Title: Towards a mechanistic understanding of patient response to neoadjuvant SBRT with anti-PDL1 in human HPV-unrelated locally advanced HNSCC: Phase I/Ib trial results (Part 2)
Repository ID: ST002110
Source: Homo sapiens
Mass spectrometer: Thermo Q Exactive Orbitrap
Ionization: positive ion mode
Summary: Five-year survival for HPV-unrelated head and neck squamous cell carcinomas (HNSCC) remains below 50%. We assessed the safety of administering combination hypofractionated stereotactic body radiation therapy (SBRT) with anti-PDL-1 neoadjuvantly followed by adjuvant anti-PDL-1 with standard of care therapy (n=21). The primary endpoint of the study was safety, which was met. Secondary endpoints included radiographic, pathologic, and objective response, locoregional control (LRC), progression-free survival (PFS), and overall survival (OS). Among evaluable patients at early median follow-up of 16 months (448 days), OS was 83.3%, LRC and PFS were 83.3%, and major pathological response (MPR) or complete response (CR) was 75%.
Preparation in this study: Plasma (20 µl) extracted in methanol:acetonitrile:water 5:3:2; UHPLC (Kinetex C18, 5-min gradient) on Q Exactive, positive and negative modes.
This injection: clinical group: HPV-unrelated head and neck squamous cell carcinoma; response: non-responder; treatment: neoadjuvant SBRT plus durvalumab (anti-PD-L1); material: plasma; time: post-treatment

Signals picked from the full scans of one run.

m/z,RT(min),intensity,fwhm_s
190.979,0.56,1.4e6,2
192.976,0.56,7.7e5,2
194.975,0.56,5.0e5,2
149.953,0.56,6.1e5,2
111.541,0.57,5.1e5,2
73.532,0.58,6.4e6,2
182.033,0.59,9.3e5,3
143.004,0.59,7.8e5,3
159.017,0.59,4.7e5,2
254.986,0.59,4.3e5,2
184.030,0.59,4.3e5,3
151.035,0.60,6.3e7,3
94.045,0.60,5.9e7,3
82.537,0.60,4.7e7,3
123.040,0.60,4.7e7,3
128.019,0.60,1.5e7,3
73.532,0.60,1.1e7,2
110.009,0.60,9.7e6,3
95.044,0.60,9.0e6,3
152.036,0.60,7.1e6,3
83.536,0.60,7.0e6,3
94.545,0.60,6.7e6,3
280.993,0.60,6.6e6,3
100.024,0.60,6.5e6,3
164.067,0.60,6.3e6,3
83.037,0.60,6.2e6,3
124.041,0.60,5.9e6,3
141.051,0.60,4.5e6,3
265.015,0.60,4.5e6,2
82.014,0.60,4.4e6,3
257.977,0.60,4.2e6,2
94.547,0.60,3.4e6,3
83.039,0.60,2.5e6,3
241.999,0.60,2.4e6,2
192.062,0.60,2.4e6,3
185.023,0.60,2.3e6,3
169.046,0.60,1.9e6,2
141.006,0.60,1.9e6,3
369.924,0.60,1.9e6,3
129.020,0.60,1.8e6,3
223.989,0.60,1.7e6,2
91.542,0.60,1.6e6,2
111.541,0.60,1.4e6,3
74.531,0.60,1.4e6,3
74.032,0.60,1.3e6,2
118.035,0.60,1.0e6,3
71.029,0.60,9.3e5,3
94.544,0.60,9.0e5,2
156.984,0.60,8.7e5,3
270.964,0.60,8.4e5,3
146.030,0.60,8.1e5,3
353.946,0.60,7.9e5,2
74.033,0.60,7.7e5,2
286.941,0.60,7.4e5,3
95.545,0.60,7.4e5,3
245.915,0.60,7.0e5,3
114.558,0.60,5.8e5,1
458.855,0.60,5.4e5,3
84.037,0.60,5.2e5,3
247.948,0.60,5.0e5,2
499.881,0.60,4.9e5,1
170.066,0.60,4.8e5,3
184.003,0.60,4.5e5,3
229.937,0.60,4.3e5,2
328.897,0.60,4.3e5,2
272.961,0.60,4.1e5,3
142.052,0.60,3.9e5,3
263.925,0.60,3.8e5,3
157.028,0.60,3.8e5,3
299.970,0.60,3.7e5,3
359.895,0.60,3.7e5,2
165.051,0.60,3.6e5,3
410.950,0.60,3.6e5,3
105.003,0.60,3.5e5,3
325.951,0.60,3.5e5,1
239.966,0.60,1.0e7,3
216.950,0.60,1.5e6,3
171.992,0.60,1.0e6,3
162.007,0.60,7.9e5,3
198.940,0.60,7.3e5,3
234.961,0.60,6.2e5,3
147.990,0.60,5.8e5,2
147.516,0.60,5.7e5,3
213.018,0.60,4.2e5,4
156.014,0.60,4.0e5,2
346.908,0.60,3.6e5,3
90.526,0.61,1.4e8,3
125.986,0.61,9.5e7,2
167.013,0.61,9.5e7,3
81.520,0.61,7.3e7,2
143.997,0.61,2.9e7,2
97.991,0.61,2.3e7,3
70.013,0.61,2.2e7,2
255.944,0.61,2.0e7,2
79.018,0.61,1.7e7,3
99.531,0.61,1.5e7,4
84.960,0.61,9.3e6,2
296.970,0.61,6.7e6,2
102.970,0.61,4.9e6,2
208.039,0.61,4.7e6,4
147.113,0.61,4.6e6,3
232.928,0.61,4.6e6,2
214.917,0.61,4.5e6,2
116.002,0.61,3.6e6,3
273.954,0.61,2.5e6,2
120.981,0.61,2.3e6,2
385.901,0.61,2.3e6,2
130.086,0.61,2.1e6,3
88.023,0.61,2.1e6,4
171.005,0.61,2.0e6,3
129.979,0.61,1.7e6,2
133.097,0.61,1.7e6,3
83.517,0.61,1.2e6,2
250.938,0.61,1.1e6,2
91.524,0.61,9.7e5,2
116.070,0.61,8.4e5,3
79.519,0.61,8.3e5,2
70.514,0.61,8.2e5,3
259.937,0.61,8.0e5,2
344.875,0.61,6.7e5,2
168.010,0.61,6.3e5,2
97.534,0.61,5.7e5,2
341.436,0.61,5.1e5,1
474.832,0.61,4.6e5,1
104.523,0.61,4.5e5,3
81.014,0.61,4.5e5,2
186.043,0.61,4.4e5,2
426.928,0.61,4.4e5,2
362.885,0.61,4.2e5,2
146.499,0.61,4.0e5,1
333.447,0.61,3.9e5,1
155.505,0.61,3.8e5,2
515.859,0.61,3.6e5,2
300.963,0.61,3.6e5,2
106.029,0.61,3.5e5,3
102.034,0.61,1.3e8,2
139.018,0.61,2.1e7,4
111.039,0.61,1.4e7,3
102.535,0.61,1.1e7,2
91.027,0.61,8.6e6,3
82.022,0.61,4.0e6,2
282.904,0.61,3.3e6,2
102.532,0.61,1.8e6,3
91.024,0.61,1.3e6,3
480.849,0.61,8.6e5,2
103.032,0.61,7.9e5,3
412.862,0.61,7.6e5,1
82.019,0.61,7.4e5,2
180.044,0.61,7.1e5,4
266.927,0.61,7.0e5,2
548.837,0.61,6.1e5,1
307.953,0.61,5.5e5,2
109.042,0.61,5.5e5,2
143.011,0.61,5.4e5,3
464.872,0.61,4.7e5,1
453.888,0.61,4.1e5,1
72.009,0.61,4.0e5,2
220.934,0.62,1.1e7,2
122.547,0.62,5.3e6,3
152.947,0.62,3.6e6,2
350.892,0.62,3.3e6,2
156.077,0.62,3.1e6,3
193.973,0.62,3.1e6,2
418.879,0.62,2.4e6,1
486.866,0.62,1.9e6,1
323.931,0.62,1.5e6,2
554.854,0.62,1.2e6,1
622.841,0.62,1.1e6,1
334.914,0.62,9.5e5,2
690.829,0.62,7.5e5,1
402.902,0.62,7.1e5,1
170.958,0.62,6.5e5,2
140.068,0.62,6.2e5,2
470.889,0.62,5.9e5,1
616.824,0.62,5.7e5,1
538.876,0.62,4.4e5,1
261.960,0.62,3.9e5,2
288.921,0.62,1.3e7,2
356.909,0.62,4.5e6,2
424.896,0.62,4.1e6,2
492.883,0.62,2.8e6,2
304.895,0.62,2.7e6,2
560.871,0.62,2.1e6,2
628.858,0.62,1.7e6,2
185.115,0.62,1.6e6,4
272.944,0.62,1.6e6,2
440.870,0.62,1.5e6,2
170.092,0.62,1.3e6,4
696.845,0.62,1.3e6,2
372.883,0.62,1.2e6,2
204.957,0.62,1.0e6,2
508.857,0.62,9.8e5,2
576.845,0.62,8.1e5,2
340.931,0.62,7.4e5,2
408.918,0.62,7.1e5,2
644.832,0.62,6.9e5,1
758.815,0.62,6.4e5,1
712.820,0.62,5.6e5,1
900.808,0.62,4.5e5,1
301.140,0.62,4.2e5,4
826.803,0.62,3.7e5,1
236.908,0.62,3.7e5,2
476.906,0.62,3.6e5,2
764.833,0.63,9.9e5,1
169.095,0.63,6.0e5,2
832.820,0.63,5.9e5,1
780.807,0.63,4.0e5,1
191.076,0.63,1.3e6,2
177.061,0.63,8.1e5,2
178.059,0.63,6.1e5,3
710.849,0.63,4.7e5,1
327.051,0.63,4.5e5,2
974.812,0.63,3.9e5,1
226.951,0.64,8.2e7,2
242.925,0.64,3.5e7,2
158.964,0.64,2.4e7,2
362.926,0.64,1.5e7,2
430.913,0.64,1.3e7,2
378.900,0.64,8.4e6,2
498.900,0.64,8.3e6,2
446.887,0.64,7.4e6,2
294.938,0.64,6.9e6,2
566.888,0.64,6.2e6,2
310.912,0.64,5.0e6,2
634.875,0.64,4.9e6,2
514.874,0.64,4.6e6,2
702.862,0.64,4.0e6,2
582.862,0.64,3.6e6,2
650.849,0.64,3.1e6,2
718.836,0.64,3.0e6,2
770.850,0.64,2.5e6,2
394.874,0.64,2.1e6,2
838.837,0.64,2.0e6,2
786.824,0.64,2.0e6,2
462.861,0.64,1.8e6,2
175.119,0.64,1.6e6,3
854.811,0.64,1.5e6,2
530.848,0.64,1.2e6,1
906.825,0.64,1.1e6,2
598.835,0.64,1.1e6,1
189.160,0.64,1.1e6,3
666.823,0.64,9.5e5,1
734.810,0.64,8.7e5,1
922.799,0.64,8.5e5,1
200.040,0.64,8.3e5,2
802.798,0.64,7.6e5,1
676.856,0.64,6.2e5,1
744.843,0.64,5.1e5,1
752.830,0.64,4.8e5,1
870.785,0.64,4.8e5,1
270.977,0.64,3.6e5,2
90.977,0.64,5.1e7,2
106.950,0.64,5.9e6,2
258.899,0.64,5.8e6,2
174.938,0.64,5.1e6,2
218.100,0.64,5.0e6,2
122.924,0.64,4.5e6,2
234.073,0.64,2.9e6,2
326.886,0.64,1.3e6,2
190.912,0.64,1.1e6,2
760.820,0.64,7.1e5,1
132.003,0.64,6.8e5,2
274.873,0.64,6.3e5,1
135.003,0.64,5.3e5,3
124.923,0.64,5.0e5,2
828.807,0.64,4.3e5,1
108.949,0.64,4.0e5,2
216.923,0.65,1.7e7,1
352.897,0.65,4.1e6,1
420.884,0.65,3.2e6,1
368.871,0.65,2.8e6,1
436.858,0.65,2.3e6,1
488.871,0.65,1.9e6,1
504.845,0.65,1.6e6,1
284.910,0.65,1.4e6,1
148.935,0.65,1.3e6,1
422.881,0.65,9.2e5,1
120.003,0.65,8.1e5,1
546.828,0.65,6.7e5,1
104.107,0.65,2.7e7,2
80.948,0.65,1.6e7,2
96.922,0.65,7.8e6,2
191.040,0.65,6.7e6,2
82.945,0.65,5.7e6,2
206.894,0.65,3.4e6,1
112.896,0.65,3.1e6,1
98.919,0.65,2.5e6,1
208.891,0.65,2.2e6,1
225.034,0.65,1.8e6,1
134.019,0.65,1.7e6,1
224.865,0.65,1.3e6,1
114.893,0.65,9.3e5,1
164.930,0.65,8.6e5,2
150.014,0.65,7.4e5,1
177.025,0.65,4.2e5,2
90.055,0.66,1.2e7,2
196.118,0.66,1.1e7,3
147.076,0.66,9.6e6,4
219.026,0.66,8.7e6,2
130.050,0.66,6.0e6,4
169.058,0.66,4.2e6,2
256.820,0.66,2.8e6,1
254.823,0.66,2.3e6,1
196.865,0.66,2.2e6,1
198.862,0.66,2.1e6,2
138.906,0.66,2.0e6,2
272.794,0.66,1.7e6,1
207.014,0.66,1.6e6,2
164.029,0.66,1.4e6,2
258.817,0.66,1.4e6,1
270.797,0.66,1.3e6,1
140.903,0.66,1.2e6,2
76.039,0.66,1.1e6,7
274.791,0.66,8.9e5,1
169.986,0.66,7.8e5,2
185.032,0.66,7.4e5,2
248.998,0.66,6.2e5,2
241.031,0.66,6.1e5,6
200.859,0.66,5.7e5,1
151.048,0.66,5.6e5,2
288.768,0.66,5.3e5,1
148.004,0.66,5.2e5,2
106.050,0.66,5.0e5,2
154.880,0.66,4.8e5,1
306.957,0.66,4.5e5,1
180.003,0.66,3.7e5,1
162.112,0.66,1.5e8,1
114.066,0.66,3.6e7,2
383.115,0.66,7.8e6,2
261.011,0.66,4.6e6,2
227.125,0.66,4.5e6,1
120.065,0.66,3.1e6,3
318.969,0.66,3.1e6,1
320.966,0.66,2.1e6,1
376.928,0.66,1.6e6,1
152.022,0.66,1.4e6,1
378.925,0.66,1.4e6,1
214.836,0.66,1.3e6,1
212.839,0.66,1.2e6,1
148.060,0.66,1.1e6,3
334.943,0.66,8.6e5,1
176.103,0.66,8.5e5,2
198.085,0.66,7.8e5,1
394.899,0.66,6.4e5,1
159.076,0.66,6.4e5,4
102.055,0.66,6.0e5,1
84.044,0.66,6.0e5,4
276.984,0.66,4.9e5,2
180.904,0.66,3.7e5,3
203.052,0.67,7.5e7,2
76.076,0.67,5.5e6,1
136.048,0.67,5.0e6,1
129.066,0.67,4.4e6,2
244.079,0.67,3.3e6,2
80.049,0.67,3.3e6,2
140.068,0.67,2.7e6,1
193.155,0.67,2.1e6,1
263.007,0.67,1.5e6,2
441.074,0.67,1.3e6,1
156.042,0.67,1.1e6,1
323.011,0.67,9.0e5,1
126.022,0.67,8.3e5,1
231.145,0.67,5.6e5,1
276.119,0.67,3.7e5,2
132.077,0.68,7.5e6,2
146.117,0.68,4.7e6,1
359.043,0.68,4.1e6,4
375.017,0.68,1.7e6,4
74.096,0.68,1.7e6,1
539.106,0.68,1.2e6,1
517.124,0.68,1.1e6,1
417.002,0.68,9.2e5,1
122.027,0.68,9.2e5,2
257.074,0.68,6.0e5,4
432.975,0.68,5.9e5,1
239.063,0.68,5.5e5,2
116.070,0.68,7.4e7,2
337.061,0.68,1.5e7,5
70.065,0.68,4.5e6,2
353.035,0.68,4.3e6,5
651.133,0.68,2.3e6,2
217.082,0.68,1.6e6,2
121.072,0.68,1.2e6,2
673.115,0.68,1.2e6,2
102.066,0.68,9.7e5,2
293.097,0.69,3.6e8,2
315.079,0.69,1.8e8,2
118.086,0.69,8.5e7,3
204.123,0.69,5.7e7,2
331.053,0.69,2.2e7,2
169.035,0.69,1.4e7,2
160.133,0.69,9.0e6,2
229.154,0.69,8.7e6,2
529.399,0.69,8.5e6,1
192.159,0.69,5.1e6,2
629.152,0.69,5.1e6,2
249.108,0.69,3.1e6,2
218.138,0.69,2.9e6,1
102.128,0.69,2.3e6,2
144.102,0.69,2.1e6,2
